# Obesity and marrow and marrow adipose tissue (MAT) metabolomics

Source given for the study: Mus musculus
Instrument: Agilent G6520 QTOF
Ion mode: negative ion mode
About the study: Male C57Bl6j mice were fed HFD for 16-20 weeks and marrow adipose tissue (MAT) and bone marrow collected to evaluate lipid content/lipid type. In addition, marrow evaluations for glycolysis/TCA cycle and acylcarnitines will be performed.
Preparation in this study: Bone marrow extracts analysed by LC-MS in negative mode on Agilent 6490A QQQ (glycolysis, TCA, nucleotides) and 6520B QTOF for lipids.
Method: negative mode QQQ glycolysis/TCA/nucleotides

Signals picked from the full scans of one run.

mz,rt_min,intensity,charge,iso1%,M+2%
74.025,16.97,3.2e3,-,-,-
318.981,16.97,2.4e3,1,14,-
136.025,16.97,2.0e3,-,-,-
137.029,16.99,7.4e4,-,-,-
462.273,17.07,2.4e3,-,-,-
138.975,17.17,2.3e3,-,-,-
274.054,17.19,2.4e3,-,-,-
529.294,17.25,1.8e3,-,-,-
287.914,17.30,4.6e3,-,-,-
503.279,17.34,4.3e3,-,-,-
288.912,17.35,1.4e4,-,-,-
250.982,17.40,1.8e3,-,-,-
211.933,17.47,1.8e3,-,-,-
444.244,17.49,2.4e3,-,-,-
265.044,17.64,2.1e4,-,-,-
291.087,17.65,3.2e3,-,-,-
252.916,17.67,5.4e3,-,-,-
348.906,17.67,2.8e3,-,-,-
96.965,17.67,2.2e3,-,-,-
297.825,17.75,2.2e3,-,-,-
288.929,17.77,1.1e4,-,-,-
330.922,17.79,2.7e3,-,-,-
287.920,17.82,4.7e3,-,-,-
270.938,17.82,2.6e3,-,-,-
366.905,17.83,3.2e3,-,-,-
198.956,17.87,2.5e3,-,-,-
530.319,17.90,1.8e3,-,-,-
330.925,17.97,2.9e3,-,-,-
462.272,17.98,2.3e3,-,-,-
361.077,18.17,3.8e4,-,-,-
419.036,18.17,1.8e3,-,-,-
360.077,18.18,4.8e3,-,-,-
439.055,18.18,2.6e3,-,-,-
165.021,18.20,3.1e3,-,-,-
121.031,18.20,2.6e3,-,-,-
257.827,18.35,2.5e3,-,-,-
365.893,18.37,1.8e3,-,-,-
258.837,18.42,2.2e3,-,-,-
180.860,18.42,1.8e3,-,-,-
336.815,18.43,1.9e3,-,-,-
255.830,18.46,2.9e3,-,-,-
255.825,18.56,2.5e3,-,-,-
515.286,18.63,2.2e3,1,42,-
290.910,18.70,1.9e3,-,-,-
250.983,18.73,1.9e3,-,-,-
313.910,18.76,2.0e3,-,-,-
504.295,18.78,2.0e3,-,-,-
290.909,18.88,2.0e3,-,-,-
505.282,18.88,1.8e3,-,-,-
346.879,19.01,2.1e3,-,-,-
364.892,19.06,7.3e3,-,-,-
274.054,19.11,2.2e3,-,-,-
489.281,19.16,5.4e3,-,-,-
313.913,19.16,1.8e3,-,-,-
433.298,19.19,4.5e3,-,-,-
194.909,19.33,3.7e3,-,-,-
272.886,19.33,1.8e3,-,-,-
134.895,19.34,5.0e3,-,-,-
504.300,19.39,1.9e3,-,-,-
488.285,19.53,3.4e3,-,-,-
257.927,19.66,2.5e3,-,-,-
473.272,19.71,1.9e3,-,-,-
462.272,19.87,2.5e3,-,-,-
345.092,19.89,3.0e3,-,-,-
530.322,20.01,2.1e3,-,-,-
504.295,20.06,2.1e3,-,-,-
255.824,20.09,2.0e3,-,-,-
111.010,20.29,1.8e3,-,-,-
116.027,20.31,7.1e3,-,-,-
196.037,20.31,1.8e3,-,-,-
377.996,20.32,3.0e3,-,-,-
294.994,20.32,2.3e3,-,-,-
197.041,20.34,7.0e4,-,-,-
191.021,20.34,1.7e4,1,7,-
378.993,20.34,1.2e4,1,14,11
301.016,20.34,9.2e3,-,-,-
417.100,20.34,3.6e3,1,16,-
372.973,20.34,3.0e3,1,27,13
294.997,20.34,2.6e3,-,-,-
300.018,20.34,2.6e3,-,-,-
196.980,20.45,3.8e3,-,-,-
332.919,20.52,1.9e3,-,-,-
289.912,20.54,2.4e3,-,-,-
339.036,20.67,1.9e3,-,-,-
513.298,20.67,1.9e3,-,-,-
365.891,20.69,1.8e3,-,-,-
311.910,20.72,2.7e3,-,-,-
461.272,20.84,8.0e3,-,-,-
366.890,20.84,3.8e3,-,-,-
463.270,21.00,3.5e3,-,-,-
505.283,21.02,1.8e3,-,-,-
487.286,21.07,9.9e3,-,-,-
407.283,21.81,3.4e3,-,-,-
345.011,21.85,4.8e3,-,-,-
343.998,22.21,2.3e3,-,-,-
345.094,22.23,1.9e3,-,-,-
365.892,22.71,1.9e3,-,-,-
249.034,22.74,3.3e3,-,-,-
289.912,23.31,2.1e3,-,-,-
370.871,23.49,2.9e3,-,-,-
290.908,23.69,1.9e3,-,-,-
338.899,23.75,3.0e3,-,-,-
310.904,23.79,6.3e3,-,-,-
330.922,24.19,4.6e3,-,-,-
292.894,24.35,7.1e3,-,-,-
259.923,24.43,2.3e3,-,-,-
442.870,24.47,1.9e3,-,-,-
336.901,24.60,1.3e4,-,-,-
276.934,24.67,2.1e3,1,25,-
314.908,24.70,3.7e3,-,-,-
312.910,24.83,8.5e3,-,-,-
257.927,24.88,3.0e3,-,-,-
440.875,24.91,2.1e3,-,-,-
337.901,25.13,3.4e3,-,-,-
397.868,25.20,2.0e3,-,-,-
335.905,25.33,3.7e3,-,-,-
311.911,25.38,3.1e3,-,-,-
474.845,25.38,2.3e3,-,-,-
396.868,25.48,5.8e3,-,-,-
258.923,25.54,1.1e4,-,-,-
156.947,25.89,1.8e3,-,-,-
325.023,25.98,2.1e3,-,-,-
395.871,26.01,1.8e3,-,-,-
155.948,26.21,2.3e3,-,-,-
332.919,26.21,2.3e3,-,-,-
313.910,26.39,2.4e3,-,-,-
172.959,26.44,4.3e4,-,-,-
173.959,26.61,5.0e3,-,-,-
174.957,26.66,4.5e3,1,9,-
154.949,26.75,1.8e4,-,-,-
136.938,26.77,2.4e3,-,-,-
513.298,26.85,2.7e3,-,-,-
416.271,26.85,2.0e3,-,-,-
449.293,26.87,2.3e3,-,-,-
407.283,26.90,4.8e3,-,-,-
515.286,26.90,2.7e3,-,-,-
635.360,26.94,2.2e3,-,-,-
487.286,26.97,1.3e4,1,31,-
503.279,26.97,5.1e3,-,-,-
470.259,26.97,2.9e3,1,38,-
517.283,26.99,2.2e3,1,38,46
330.979,27.00,5.5e3,1,13,-
434.299,27.00,2.4e3,-,-,-
390.255,27.00,1.8e3,-,-,-
463.272,27.02,4.2e3,-,-,-
394.978,27.02,2.8e3,-,-,-
529.294,27.02,2.6e3,-,-,-
489.281,27.04,7.4e3,1,30,-
501.269,27.04,3.0e3,-,-,-
538.961,27.05,2.5e3,-,-,-
473.274,27.05,2.4e3,-,-,-
472.252,27.05,1.8e3,-,-,-
461.273,27.07,9.2e3,1,34,-
444.975,27.07,4.0e3,-,-,-
380.978,27.10,7.0e3,1,10,-
504.295,27.15,2.3e3,-,-,-
502.266,27.15,1.8e3,-,-,-
299.205,27.15,1.8e3,1,27,-
248.975,27.17,6.0e4,1,4,-
430.976,27.17,3.4e3,-,-,-
444.244,27.17,2.8e3,-,-,-
494.972,27.17,1.8e3,-,-,-
671.338,27.19,2.0e3,-,-,-
230.988,27.19,1.9e3,-,-,-
447.274,27.19,1.8e3,-,-,-
446.247,27.19,1.8e3,-,-,-
280.985,27.20,2.1e3,-,-,-
530.319,27.22,2.4e3,-,-,-
421.229,27.25,7.4e3,1,26,-
433.298,27.25,7.0e3,-,-,-
227.203,27.25,2.4e3,-,-,-
505.282,27.27,2.1e3,-,-,-
265.149,27.29,3.5e3,-,-,-
241.219,27.29,2.1e3,-,-,-
253.219,27.29,1.8e3,-,-,-
297.155,27.34,3.0e3,-,-,-
293.180,27.37,2.6e3,-,-,-
257.822,27.37,1.9e3,-,-,-
311.171,27.39,7.0e3,1,19,-
255.825,27.39,2.0e3,-,-,-
473.273,27.40,2.2e3,-,-,-
325.187,27.43,5.2e3,1,20,-
585.346,27.45,2.6e4,1,37,11
621.323,27.47,2.1e4,1,37,41
529.291,27.47,2.3e3,-,-,-
419.013,27.47,1.9e3,-,-,-
583.331,27.53,2.0e3,-,-,-
119.019,27.55,2.3e3,-,-,-
268.904,27.58,2.1e3,-,-,-
250.983,27.62,2.3e3,-,-,-
462.272,27.97,2.0e3,-,-,-
330.976,28.05,2.8e3,-,-,-
486.257,28.06,1.8e3,-,-,-
388.135,28.40,1.9e3,-,-,-
327.020,28.50,3.1e3,-,-,-
211.933,28.66,1.8e3,-,-,-
248.046,28.76,2.0e3,-,-,-
330.976,28.78,2.6e3,-,-,-
347.091,28.96,2.0e3,-,-,-
255.825,28.96,1.8e3,-,-,-
